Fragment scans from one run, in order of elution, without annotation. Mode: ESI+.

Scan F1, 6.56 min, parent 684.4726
166.0847=1155
222.1095=476
390.2625=10000
391.2668=2224
392.2700=649

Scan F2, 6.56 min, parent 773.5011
276.1183=659
390.2625=2351
391.2655=626
404.2434=1753
405.2556=860
406.2364=10000
407.1882=464
407.2397=2932
408.2365=1190
409.2421=497

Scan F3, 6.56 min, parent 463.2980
194.1580=1078
255.0365=1057
324.2937=1311
330.7195=1057
356.6994=1141
377.1980=1459
392.2690=1205
396.8287=1141
461.2400=1078
463.3021=10000

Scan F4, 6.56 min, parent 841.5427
198.0558=559
350.2615=443
390.2625=2063
391.2695=670
392.2704=449
406.2334=793
474.2824=10000
475.2845=2551
476.2909=1223
839.4822=475

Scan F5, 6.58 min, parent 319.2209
260.2180=413
303.2321=483
308.2148=432
317.2114=10000

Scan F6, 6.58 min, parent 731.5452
142.0868=1986
166.0851=1364
350.2689=10000
351.2708=1898
364.2818=3142
368.2792=2930
369.2774=968
390.2608=9722
391.2648=3154
570.8958=936

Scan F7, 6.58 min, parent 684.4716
166.0864=1189
317.2090=414
390.2631=10000
391.2646=2637

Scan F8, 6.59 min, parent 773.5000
358.2319=492
390.2655=3303
391.2665=1266
392.2666=463
402.2642=955
404.2408=1519
405.2417=550
406.2358=10000
407.2379=1808
408.2367=1259

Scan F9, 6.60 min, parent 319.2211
151.0987=319
154.0883=254
181.0871=308
195.2212=276
242.0207=324
267.0751=303
284.1159=319
308.1689=335
317.2101=6289
319.2241=10000

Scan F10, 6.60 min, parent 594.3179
192.9419=803
226.9496=1500
241.1046=869
338.1570=1671
356.0335=934
390.2623=1632
392.1749=1329
478.2067=6382
479.2046=2131
594.3245=10000

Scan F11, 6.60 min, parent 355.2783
144.0965=807
227.1308=773
251.1666=670
302.1332=659
331.3017=773
332.7487=637
336.2618=966
339.2257=659
353.2755=1159
355.2820=10000

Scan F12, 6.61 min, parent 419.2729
128.9852=858
166.0825=1627
222.1113=1047
231.0033=958
244.1351=795
253.0927=883
285.1871=833
350.2702=933
387.2560=1375
419.2752=10000

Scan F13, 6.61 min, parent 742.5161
166.0842=430
372.2770=482
375.1666=555
375.2511=10000
376.2529=3140
377.2549=917
390.2614=1750
391.2650=477

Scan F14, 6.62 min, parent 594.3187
158.9622=610
295.1121=720
336.1420=576
338.1567=1436
390.2624=1084
392.1720=542
478.2065=6748
479.2096=1818
480.2118=631
594.3257=10000

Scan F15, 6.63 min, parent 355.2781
121.0614=366
127.1474=416
142.1324=433
144.1015=450
220.9276=416
258.2216=383
267.2187=366
336.2548=508
353.2705=1307
355.2832=10000

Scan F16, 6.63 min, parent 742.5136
375.2513=10000
376.2524=2515
390.2601=1521
391.2654=572
570.8841=436

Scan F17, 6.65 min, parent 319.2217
133.0840=354
187.1422=395
188.1209=354
191.0450=370
223.0986=444
277.2608=362
283.2215=354
308.0857=387
317.2090=2820
319.2251=10000

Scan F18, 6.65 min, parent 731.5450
166.0819=401
222.1101=614
234.1470=1114
350.2673=3748
351.2739=422
364.2831=2129
368.2832=807
390.2618=10000
391.2640=2781

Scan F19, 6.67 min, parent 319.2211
180.9509=1543
208.0424=1573
232.1244=1543
265.1567=1929
271.0848=1692
276.2409=1751
303.2349=2493
309.1695=1781
317.2116=10000
317.6860=1900

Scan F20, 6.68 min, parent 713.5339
166.0822=1583
345.1969=1458
345.2423=1583
346.2071=1411
346.2715=9653
347.2776=2289
348.2791=1332
350.1597=1991
390.2619=10000
391.2657=2900

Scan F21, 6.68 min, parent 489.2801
209.1002=609
210.0434=1012
222.1086=1034
284.0728=653
350.2715=1034
363.1409=642
390.2608=10000
391.2636=3623
392.2674=1632
452.2343=838

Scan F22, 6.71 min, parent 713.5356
341.2646=1362
342.2671=2159
346.2732=8872
347.2781=2159
350.1566=2277
375.2518=1401
390.2612=10000
391.2690=3210
410.1289=1148
711.4073=1245

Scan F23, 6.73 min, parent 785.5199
336.2551=1466
358.2328=4167
359.2332=1483
372.2571=1500
390.2608=10000
391.2662=2417
416.2746=1466
418.2583=7168
419.2609=2134
420.2733=3083

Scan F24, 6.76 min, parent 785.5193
166.0845=1786
358.2321=5244
359.2380=1368
390.2613=8047
391.2600=1503
418.2555=10000
419.2610=3306
420.1952=1453
420.2628=1252
421.2309=1486

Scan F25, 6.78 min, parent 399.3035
109.0626=837
128.0714=888
133.0976=821
177.1079=821
287.3358=888
319.1880=988
360.0031=988
396.7409=938
397.2987=1993
399.3058=10000

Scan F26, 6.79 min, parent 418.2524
333.1924=417
336.2541=938
337.2664=692
356.9022=417
358.2367=4197
359.2394=1225
387.2524=411
396.2419=445
416.2798=568
418.2585=10000

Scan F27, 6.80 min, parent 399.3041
144.1015=909
201.0684=966
254.0298=966
272.1411=966
273.2322=966
299.1650=985
322.8793=1118
350.2630=2690
382.2420=909
399.3063=10000

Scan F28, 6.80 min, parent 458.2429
135.0544=851
166.0862=833
189.0885=972
204.1024=1146
264.9105=1059
280.1715=955
333.1198=851
390.2609=10000
391.2659=2483
392.2607=989

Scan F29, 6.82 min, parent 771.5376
166.0841=1185
180.0983=798
222.1060=597
236.1243=847
344.2162=992
375.2502=879
390.2633=8926
391.2664=2129
404.2761=10000
405.2824=2435

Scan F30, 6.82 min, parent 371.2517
142.0858=2103
143.0874=727
144.1025=712
190.1709=641
270.3139=977
275.1897=665
350.2696=5317
351.2734=10000
352.2750=1298
369.2552=1110

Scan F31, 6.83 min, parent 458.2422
167.1341=974
230.0546=938
278.8933=1009
313.1470=991
332.1937=1151
380.2418=1044
390.2627=10000
391.2623=2372
431.3067=1009
438.9292=991

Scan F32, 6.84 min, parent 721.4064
355.2822=10000
356.2846=3040
390.2577=500
649.3561=541
721.4150=3262

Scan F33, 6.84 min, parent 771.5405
166.0867=894
180.0982=1152
344.2138=1340
355.2752=844
362.2318=735
390.2592=7808
391.2625=2532
392.2715=765
404.2751=10000
405.2821=3296

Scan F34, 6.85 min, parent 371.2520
142.0858=2183
180.1839=861
269.2359=728
317.1747=1343
350.2695=4087
351.2726=10000
352.2747=1107
353.2769=850
369.2597=1434
371.2516=3320

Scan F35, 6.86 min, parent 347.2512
98.0974=3133
142.0852=5715
151.0975=5331
207.1769=4285
304.2367=3133
315.0903=2802
317.1782=3848
329.2494=6045
333.2987=7969
347.2504=10000

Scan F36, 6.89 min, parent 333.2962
127.1531=1360
133.0860=2993
134.0937=1008
141.1700=880
151.0977=10000
207.1846=864
276.1644=1200
291.9287=1024
331.2224=1328
333.2993=4736

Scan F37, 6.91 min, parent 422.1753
167.0800=503
306.1328=414
336.1426=732
350.2661=420
355.2826=1636
355.9659=395
356.2811=630
358.1360=382
419.2718=796
422.1790=10000

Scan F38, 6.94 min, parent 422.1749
151.1110=849
222.0731=1180
265.2342=1439
346.2511=921
354.2145=777
355.2819=3167
367.1109=863
419.2769=1927
420.2542=2332
422.1760=10000

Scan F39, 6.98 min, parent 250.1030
203.1817=822
206.1143=964
211.1248=1025
217.1274=710
220.1327=1797
220.1852=812
229.1340=1329
231.1367=822
240.1480=1512
250.1056=10000

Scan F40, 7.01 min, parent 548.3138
194.0784=706
250.1048=675
291.1910=404
308.1469=1747
344.2207=985
380.1669=675
458.2891=518
476.2947=514
477.3075=471
548.3195=10000

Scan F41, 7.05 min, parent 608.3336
176.0692=1140
306.1348=1648
352.1714=1353
355.2856=1160
492.2206=5088
493.2234=1353
564.2794=1373
582.2838=1414
606.3189=1495
608.3376=10000

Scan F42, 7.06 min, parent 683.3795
330.1693=649
355.2801=892
392.1666=791
425.2130=852
427.2154=1754
537.2491=690
567.2662=4412
568.2738=2383
569.2651=1471
683.3838=10000

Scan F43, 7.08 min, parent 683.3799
330.1694=792
355.2805=718
385.1771=491
392.1663=652
427.2181=986
428.2251=751
567.2670=6162
568.2715=2463
569.2586=491
683.3878=10000

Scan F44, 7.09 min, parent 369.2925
135.0518=1082
142.0867=2852
144.1011=1492
243.2278=918
350.2694=10000
351.2733=3950
352.2816=1410
354.2892=1082
367.2844=2032
369.2943=5884

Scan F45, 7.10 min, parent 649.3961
279.1012=999
296.1822=1385
350.1874=999
392.1755=1036
393.2381=1598
490.2700=999
533.2828=10000
534.2841=2023
535.2898=1124
649.4047=6143

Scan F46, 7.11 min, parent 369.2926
142.0870=2717
144.1004=965
159.0869=1141
165.0410=815
207.1817=1263
341.1075=801
341.1774=1087
350.2693=10000
351.2708=3926
367.2770=1005

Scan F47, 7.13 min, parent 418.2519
142.0874=988
350.2675=4739
351.2803=837
370.8766=706
372.2518=9780
373.2552=2358
374.2592=1411
383.2397=595
416.2785=2137
418.2559=10000

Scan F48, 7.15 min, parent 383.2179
98.0994=1299
142.0905=2164
151.1499=1169
166.0857=1255
179.1957=1190
298.8829=1299
327.1565=1277
364.2818=8960
365.2901=2186
383.2215=10000

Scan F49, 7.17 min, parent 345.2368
123.1138=673
125.1018=698
161.1315=609
162.0094=609
208.0330=635
275.0239=647
292.1424=901
320.3190=723
334.2529=584
345.2388=10000

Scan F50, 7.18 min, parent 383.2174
142.0855=1976
151.1131=1311
231.1270=1149
299.1565=1290
309.1561=1432
327.1586=2178
364.2840=8184
365.2841=1794
381.2603=1371
383.2210=10000

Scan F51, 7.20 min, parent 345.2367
151.0948=485
159.1219=493
264.9068=414
281.7056=485
283.9650=458
285.1535=555
286.1997=476
343.2356=714
343.2634=485
345.2390=10000

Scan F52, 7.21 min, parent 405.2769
155.0856=1781
281.1613=1468
292.1191=1625
294.0886=1656
317.2067=1594
366.1085=1562
368.2557=1656
369.1653=1781
403.2544=2875
405.2809=10000

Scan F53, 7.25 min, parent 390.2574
120.0755=676
136.9783=571
166.0855=648
222.1171=790
262.1344=467
329.1096=543
333.2823=486
339.6897=609
372.2882=505
390.2609=10000

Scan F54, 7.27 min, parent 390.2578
148.9948=726
166.0848=1417
181.9615=590
195.1143=567
222.1102=635
262.1810=726
307.1707=669
325.6818=578
372.3042=681
390.2623=10000

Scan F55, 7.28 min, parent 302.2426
173.1335=974
184.0265=916
212.9242=916
263.1638=744
264.1269=725
283.1575=764
289.6820=1069
300.2993=974
302.2453=10000

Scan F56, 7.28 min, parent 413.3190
144.0966=1214
173.1073=1091
185.0161=988
206.1604=1152
222.1450=1173
246.1609=1132
307.0975=1296
315.1578=947
393.3665=1152
413.3232=10000

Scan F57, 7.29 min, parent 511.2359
139.0622=398
222.0760=649
336.1433=1281
337.1441=360
372.6852=458
404.6620=322
428.2295=376
432.2687=605
450.1553=343
511.2424=10000

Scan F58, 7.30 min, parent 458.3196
181.0822=553
212.9428=741
345.2416=565
358.1934=704
391.2686=565
417.2137=565
428.3242=842
444.4138=754
455.3066=565
458.3237=10000

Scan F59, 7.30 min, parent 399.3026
140.0403=848
235.1272=1011
253.2218=750
266.1367=718
303.2421=718
321.2342=848
365.3444=832
367.2605=783
397.2911=1272
399.3082=10000

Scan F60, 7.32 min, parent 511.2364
222.0753=2031
264.1109=436
308.9070=419
311.2693=477
336.1403=2097
337.1426=872
408.1524=469
427.2205=469
491.1810=428
511.2419=10000

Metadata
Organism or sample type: Cyanobacteria
Instrument: maXis
Study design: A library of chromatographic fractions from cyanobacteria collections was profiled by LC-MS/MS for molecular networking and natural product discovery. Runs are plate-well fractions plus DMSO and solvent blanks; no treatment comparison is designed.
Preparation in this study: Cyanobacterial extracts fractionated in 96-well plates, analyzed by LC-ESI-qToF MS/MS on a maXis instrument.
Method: LC-ESI-qToF MS/MS, maXis
Title: Cyanobacteria
